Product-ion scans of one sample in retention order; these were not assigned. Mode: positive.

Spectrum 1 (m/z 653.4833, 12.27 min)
large, over 50%: m/z 651.356 653.478
medium, 15 to 50%: m/z 375.251 549.249 591.295 592.295
small, up to 15%: m/z 139.086 264.269 563.301 594.440 632.635 633.636 650.455 651.455

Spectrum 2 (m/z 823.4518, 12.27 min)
large, over 50%: m/z 535.269 823.441
medium, 15 to 50%: m/z 146.117 820.544 820.774 821.572 821.666
small, up to 15%: m/z 392.182 517.254 536.275 819.644 820.653 820.728 821.772

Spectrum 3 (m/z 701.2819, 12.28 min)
large, over 50%: m/z 701.275
medium, 15 to 50%: m/z 597.262 614.266 683.266
small, up to 15%: m/z 528.329 537.205 555.218 581.198 588.349 589.386 599.206 599.255 623.242 641.212

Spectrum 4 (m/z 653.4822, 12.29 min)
large, over 50%: m/z 181.159 651.353 653.479
medium, 15 to 50%: m/z 182.163 264.268 297.207 375.257 549.249 591.301 594.437 632.636
small, up to 15%: m/z 139.088 252.263 333.204

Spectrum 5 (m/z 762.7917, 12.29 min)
large, over 50%: m/z 762.783
medium, 15 to 50%: m/z 760.767
small, up to 15%: m/z 186.092 234.150 308.150 606.464 614.436 632.495 650.460 758.763 759.764 760.522 760.575 760.679

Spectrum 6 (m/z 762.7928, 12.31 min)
large, over 50%: m/z 760.766 762.784
small, up to 15%: m/z 160.116 236.157 482.396 494.335 500.402 538.340 705.552 758.745 759.754 760.498 760.579 760.667

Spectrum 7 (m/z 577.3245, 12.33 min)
large, over 50%: m/z 535.270 577.317
medium, 15 to 50%: m/z 536.272
small, up to 15%: m/z 434.248 435.254 436.263 447.222 461.235 507.273 508.277 534.266 537.270 574.391 575.420

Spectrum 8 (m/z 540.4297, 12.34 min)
large, over 50%: m/z 540.423
small, up to 15%: m/z 200.101 264.265 441.417 451.377 521.497 537.242 537.529 538.354 538.412

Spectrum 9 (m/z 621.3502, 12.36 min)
large, over 50%: m/z 533.256 621.345
medium, 15 to 50%: m/z 449.227 575.302 576.302 579.298 580.298 619.414
small, up to 15%: m/z 235.057 253.068 461.234 490.369 534.254 619.450

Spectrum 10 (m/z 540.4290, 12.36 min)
large, over 50%: m/z 540.423
small, up to 15%: m/z 100.115 128.108 147.107 266.292 282.277 300.164 451.360 537.424 537.527 537.619 538.427 538.494

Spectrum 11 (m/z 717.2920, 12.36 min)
large, over 50%: m/z 715.283 717.286
medium, 15 to 50%: m/z 658.464 673.240 675.241 676.243 715.536
small, up to 15%: m/z 146.127 394.225 506.338 576.309 714.539 714.691 715.683

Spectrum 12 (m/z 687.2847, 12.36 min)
large, over 50%: m/z 685.279
medium, 15 to 50%: m/z 607.249 667.268 687.277
small, up to 15%: m/z 565.199 566.204 571.269 593.194 608.244 609.248 625.222 643.235 668.273 669.267

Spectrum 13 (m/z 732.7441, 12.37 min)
large, over 50%: m/z 732.736
medium, 15 to 50%: m/z 561.347 673.467 729.510 730.524 730.720
small, up to 15%: m/z 122.093 207.099 302.167 362.260 474.374 621.362 664.679 729.703

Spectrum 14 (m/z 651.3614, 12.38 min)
large, over 50%: m/z 651.354
medium, 15 to 50%: m/z 264.269 549.248 563.300 591.295
small, up to 15%: m/z 521.253 523.265 539.263 550.254 564.302 592.305 609.305 632.635 649.371

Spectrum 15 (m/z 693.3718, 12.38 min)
large, over 50%: m/z 693.364
medium, 15 to 50%: m/z 573.284 633.305
small, up to 15%: m/z 139.088 473.236 531.236 532.240 549.251 559.230 563.309 574.287 591.289 601.275 634.308

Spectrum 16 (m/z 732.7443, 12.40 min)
large, over 50%: m/z 732.736
medium, 15 to 50%: m/z 730.713
small, up to 15%: m/z 157.096 175.153 418.407 453.247 553.285 612.084 664.675 728.703 729.392 729.509 729.710 730.520

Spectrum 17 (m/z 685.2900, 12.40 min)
large, over 50%: m/z 685.281
medium, 15 to 50%: m/z 565.201 593.194 607.248 608.251 609.245 625.222 635.242 667.268 668.271 669.268
small, up to 15%: m/z 519.195 549.205 566.203

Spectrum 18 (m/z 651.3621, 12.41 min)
large, over 50%: m/z 651.354
medium, 15 to 50%: m/z 563.300 609.309
small, up to 15%: m/z 252.268 264.269 521.252 539.263 549.247 550.248 564.302 565.316 591.296 592.303 649.367

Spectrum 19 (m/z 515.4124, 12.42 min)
large, over 50%: m/z 515.406
medium, 15 to 50%: m/z 193.121 237.111
small, up to 15%: m/z 105.071 179.099 184.937 194.121 238.113 239.106 344.340 494.493 497.392 512.504 513.402

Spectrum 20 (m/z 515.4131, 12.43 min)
large, over 50%: m/z 193.121 515.408
medium, 15 to 50%: m/z 194.124 237.110
small, up to 15%: m/z 122.099 144.070 198.081 238.111 239.112 241.194 513.410

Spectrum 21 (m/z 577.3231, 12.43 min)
large, over 50%: m/z 535.273 577.318
medium, 15 to 50%: m/z 507.277 536.272 575.425
small, up to 15%: m/z 256.132 295.190 299.201 435.249 461.230 508.272 517.251 560.530 575.380

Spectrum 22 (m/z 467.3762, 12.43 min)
large, over 50%: m/z 467.371
medium, 15 to 50%: m/z 465.229
small, up to 15%: m/z 282.238 393.329 448.417 464.328 465.347 465.400

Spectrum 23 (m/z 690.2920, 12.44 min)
large, over 50%: m/z 669.269 687.280
medium, 15 to 50%: m/z 567.200 609.247 668.272 670.270 686.283 688.280
small, up to 15%: m/z 568.200 595.195 608.249 610.247 627.221 637.240

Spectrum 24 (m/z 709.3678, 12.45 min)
large, over 50%: m/z 503.243 607.291 707.263 709.359
medium, 15 to 50%: m/z 504.249 563.301 565.246 608.293 649.301 706.721 707.724
small, up to 15%: m/z 521.258 564.306 589.280

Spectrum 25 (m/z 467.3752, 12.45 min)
large, over 50%: m/z 467.372
medium, 15 to 50%: m/z 465.228
small, up to 15%: m/z 189.077 393.342 394.364 421.297 448.364

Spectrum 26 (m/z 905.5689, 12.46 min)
large, over 50%: m/z 902.601 905.556
medium, 15 to 50%: m/z 303.121 321.128 349.127 388.168 845.539 903.606
small, up to 15%: m/z 146.118 350.135 350.163 367.135 423.195 842.575

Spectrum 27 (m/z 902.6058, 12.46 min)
large, over 50%: m/z 902.600
medium, 15 to 50%: m/z 406.189 842.575 899.597 900.592
small, up to 15%: m/z 303.124 331.118 350.132 367.138 430.338 730.459 731.446 898.661 899.697

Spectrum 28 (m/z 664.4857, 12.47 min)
large, over 50%: m/z 664.481
medium, 15 to 50%: m/z 262.253 324.144 380.209 661.478 662.495 662.661
small, up to 15%: m/z 123.117 278.138 381.214 440.230 446.322 552.358 622.461

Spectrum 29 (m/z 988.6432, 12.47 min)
large, over 50%: m/z 988.634
medium, 15 to 50%: m/z 985.637
small, up to 15%: m/z 347.152 375.150 386.197 414.183 432.207 449.198 450.208 451.214 928.607 929.620 930.622 986.635

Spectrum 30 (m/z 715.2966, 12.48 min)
large, over 50%: m/z 715.289
medium, 15 to 50%: m/z 458.202 613.260 628.280 629.286 711.753 712.755 713.513
small, up to 15%: m/z 513.205 514.216 581.194 586.233 627.279 712.686

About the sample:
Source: Cyanobacteria
Acquired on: maXis
Study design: A crude extract library of field-collected marine cyanobacteria from Panama and the Red Sea, profiled by LC-MS/MS for natural product discovery. Each run is a different field collection, with no designed comparison between groups.
Preparation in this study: Crude extracts of field-collected cyanobacteria analysed by LC-MS/MS on a Bruker maXis instrument.
Method: maXis LC-MS/MS
Material: field-collected marine cyanobacteria crude extract
Study: Marine Cyanobacteria of Panamanian and Red Sea Origin
